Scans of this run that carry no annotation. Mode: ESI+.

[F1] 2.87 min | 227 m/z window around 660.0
325.113 37
201.073 49
156.954 22
152.057 24
147.003 22
128.954 33
112.896 41
104.994 23
100.116 44
96.925 29
91.063 41
88.984 25
85.035 31
84.088 24
82.952 42
80.955 100
73.047 24
59.061 22

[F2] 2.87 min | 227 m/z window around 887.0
325.112 13
299.062 19
239.095 15
225.044 14
217.047 34
201.073 51
167.056 17
156.954 34
114.893 28
112.896 62
104.994 13
96.925 30
91.063 32
89.114 21
88.984 14
82.952 32
80.955 100
72.081 17

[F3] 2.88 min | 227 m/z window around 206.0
150.969 100
132.958 64
116.986 39
100.116 77
98.979 68
85.035 35
82.073 33
75.046 40
72.937 91
71.049 32
70.065 30
69.034 48
62.929 31
58.065 33
57.935 37
56.965 30
55.935 54
55.055 69

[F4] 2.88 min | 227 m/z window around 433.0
353.093 19
337.213 23
281.108 22
231.084 23
228.160 27
215.097 56
210.149 65
201.074 50
149.024 28
105.071 19
100.116 24
98.988 100
91.060 30
71.086 24
67.054 20
59.061 98
57.070 28
55.055 72

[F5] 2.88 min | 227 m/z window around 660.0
325.114 25
204.087 27
201.074 42
156.955 31
152.057 23
136.062 33
128.954 24
112.896 39
104.994 23
100.116 38
96.925 23
91.063 40
88.984 25
85.035 28
82.953 34
80.955 100
73.047 28
59.061 21

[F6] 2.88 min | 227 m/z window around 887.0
299.062 22
285.011 14
217.047 48
201.073 48
188.902 16
167.056 19
156.955 29
114.893 29
112.896 60
104.994 17
96.925 34
91.063 24
89.114 25
85.035 16
82.952 27
80.955 100
73.047 18
72.081 15

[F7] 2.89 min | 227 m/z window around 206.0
150.969 100
132.958 65
116.986 46
100.116 82
98.979 70
85.035 34
82.073 40
75.046 50
72.937 100
71.049 36
70.065 32
69.034 48
62.929 34
58.065 34
57.935 38
56.965 35
55.935 55
55.055 84

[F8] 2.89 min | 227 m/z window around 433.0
337.213 19
281.108 26
231.084 26
228.160 26
215.097 52
210.149 60
201.074 55
149.024 26
100.116 25
98.988 98
91.060 28
81.077 18
79.059 17
71.086 27
67.054 21
59.061 100
57.070 30
55.055 86

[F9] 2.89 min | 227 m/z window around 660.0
325.113 29
201.074 52
156.955 22
147.003 22
136.062 24
128.954 28
112.896 48
104.994 23
100.116 42
97.032 21
96.925 25
91.063 40
88.984 30
85.035 34
84.088 22
82.952 36
80.955 100
59.061 31

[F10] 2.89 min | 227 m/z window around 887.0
285.010 15
217.048 50
201.074 55
167.056 19
156.955 30
114.893 27
112.896 75
104.994 17
98.922 14
96.925 43
91.063 28
89.113 16
88.984 16
85.035 17
82.952 34
80.955 100
73.047 21
72.081 17

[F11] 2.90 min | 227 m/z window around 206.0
150.969 98
132.958 62
116.986 41
100.116 79
98.979 64
96.049 31
85.035 38
82.073 40
75.046 41
72.937 100
71.049 32
69.034 48
62.929 39
58.065 35
57.935 41
56.965 34
55.935 63
55.055 80

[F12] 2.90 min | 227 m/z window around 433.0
371.103 20
353.093 22
337.213 26
281.108 22
231.084 28
228.160 24
215.097 52
210.149 54
201.074 61
149.024 35
100.116 23
98.988 100
91.060 27
71.086 26
67.054 19
59.061 85
57.070 30
55.055 70

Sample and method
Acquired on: Q Exactive HF-X
Study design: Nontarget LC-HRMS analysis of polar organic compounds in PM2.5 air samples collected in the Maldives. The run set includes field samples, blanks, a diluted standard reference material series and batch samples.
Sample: run type: blank; method: Q Exactive HF-X Orbitrap, ESI positive, DIA
Study: MCOH LC-Orbitrap HRMS ESI+ POC Dataset
Repository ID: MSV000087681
